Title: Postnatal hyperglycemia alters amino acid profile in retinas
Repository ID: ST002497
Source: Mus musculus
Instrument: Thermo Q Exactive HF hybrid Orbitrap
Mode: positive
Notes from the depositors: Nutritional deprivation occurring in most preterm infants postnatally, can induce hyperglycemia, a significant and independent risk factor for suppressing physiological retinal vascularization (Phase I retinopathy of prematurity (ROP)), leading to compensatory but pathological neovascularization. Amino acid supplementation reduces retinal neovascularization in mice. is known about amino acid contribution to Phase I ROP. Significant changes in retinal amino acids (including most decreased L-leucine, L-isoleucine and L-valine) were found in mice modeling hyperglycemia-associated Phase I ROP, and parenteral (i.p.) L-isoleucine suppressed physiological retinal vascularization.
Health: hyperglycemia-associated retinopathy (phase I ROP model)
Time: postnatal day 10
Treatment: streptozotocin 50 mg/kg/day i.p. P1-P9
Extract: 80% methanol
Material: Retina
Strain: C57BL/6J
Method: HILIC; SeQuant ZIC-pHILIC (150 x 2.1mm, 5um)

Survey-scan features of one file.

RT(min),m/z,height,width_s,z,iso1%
17.86,779.5196,8.3e4,43,-,-
17.86,715.0614,5.4e4,33,-,-
17.86,779.7926,5.2e4,22,-,-
17.88,714.8106,1.9e5,39,-,-
17.88,659.6715,1.1e5,37,-,-
17.88,779.4290,7.3e4,33,-,-
17.88,659.5942,7.1e4,39,-,-
17.90,714.8942,1.1e5,42,-,-
17.90,612.6237,6.9e4,35,-,-
17.90,779.8844,4.0e4,44,-,-
17.90,612.9816,3.9e4,42,-,-
17.92,612.9109,5.7e4,14,-,-
17.92,612.5523,4.1e4,37,-,-
17.95,779.3375,4.5e4,45,-,-
17.97,714.6433,1.8e5,54,-,-
17.97,659.8257,1.2e5,45,-,-
17.97,714.4761,1.1e5,33,-,-
17.97,659.9799,8.7e4,39,-,-
17.99,779.7023,6.2e4,45,-,-
18.02,612.8381,6.0e4,22,-,-
18.02,659.5168,4.1e4,40,-,-
18.04,714.3922,4.2e4,24,-,-
18.07,130.0864,8.3e4,21,-,-
18.07,660.1339,4.3e4,22,-,-
18.09,714.5599,1.4e5,51,-,-
18.09,659.9026,1.1e5,32,-,-
18.09,123.0556,1.0e5,53,-,-
18.09,451.1195,8.8e4,15,1,20
18.09,112.0873,6.0e4,70,-,-
18.09,857.3702,3.5e4,22,-,-
18.11,84.0814,4.9e4,24,-,-
18.11,473.1015,4.8e4,14,-,-
18.14,255.0972,1.7e5,36,1,12
18.20,144.1020,1.3e5,24,1,6
18.23,246.2498,5.4e4,13,-,-
18.25,246.1110,8.8e4,6,-,-
18.30,144.1076,4.6e4,20,-,-
18.35,124.0961,1.1e5,18,-,-
18.35,247.1785,1.0e5,24,-,-
18.37,268.1627,7.7e4,22,1,16
18.37,229.1545,6.8e4,22,-,-
18.39,234.9176,4.7e4,104,-,-
18.41,246.1114,9.3e4,18,1,13
18.46,246.2491,6.4e4,7,-,-
18.46,325.1602,5.1e4,28,-,-
18.53,238.8979,4.7e4,104,-,-
18.55,246.1128,3.7e4,11,-,-
18.60,96.9579,8.4e4,108,-,-
18.62,714.9777,4.9e4,10,-,-
18.62,105.1027,3.5e4,121,-,-
18.65,137.9839,2.4e5,110,-,-
18.65,239.9319,7.6e4,105,-,-
18.65,136.9499,7.0e4,105,-,-
18.65,164.9205,6.7e4,107,-,-
18.65,304.9367,3.7e4,108,-,-
18.67,162.9290,1.3e5,107,-,-
18.67,168.9460,9.0e4,105,-,-
18.69,144.9275,4.4e4,105,-,-
18.74,203.9555,1.3e5,105,-,-
18.74,164.0668,7.5e4,514,-,-
18.74,268.8930,7.4e4,101,-,-
18.76,202.9214,2.1e5,100,-,-
18.76,106.9720,3.4e4,107,-,-
18.83,88.0876,5.5e4,32,-,-
18.88,147.0802,3.9e4,8,-,-
18.92,130.0975,5.0e4,40,-,-
18.99,291.0236,4.8e4,41,-,-
19.04,231.0689,1.6e5,38,-,-
19.04,225.0519,7.3e4,37,-,-
19.04,297.0407,4.2e4,41,-,-
19.06,147.0812,2.1e5,18,-,-
19.06,311.0351,4.7e4,37,-,-
19.09,147.1445,2.2e5,10,1,10
19.11,130.0592,8.4e4,16,-,-
19.11,212.0384,3.8e4,21,-,-
19.13,267.1125,1.5e5,30,1,12
19.13,359.1637,1.3e5,20,1,15
19.13,315.1999,1.0e5,19,1,15
19.13,130.1125,8.2e4,12,-,-
19.13,353.1468,7.4e4,23,-,-
19.13,289.0531,7.4e4,31,-,-
19.13,267.0618,3.7e4,34,-,-
19.13,101.1079,3.5e4,20,-,-
19.13,84.0951,3.5e4,15,-,-
19.13,393.1396,3.3e4,26,-,-
19.13,212.1497,3.3e4,29,-,-
19.15,147.0805,3.4e5,25,1,7
19.17,155.0917,3.3e4,27,-,-
19.20,293.2179,2.1e5,16,1,13
19.20,266.0784,1.2e5,37,1,8
19.20,226.0860,1.2e5,29,-,-
19.20,331.1648,8.7e4,22,-,-
19.20,337.1817,8.6e4,20,-,-
19.22,129.1024,3.1e5,23,-,-
19.22,148.1098,1.8e5,23,1,7
19.22,154.1236,1.2e5,24,-,-
19.22,199.1165,5.1e4,20,-,-
19.22,192.0797,3.9e4,30,-,-
19.22,112.0761,3.8e4,25,-,-
19.22,185.0684,3.4e4,25,-,-
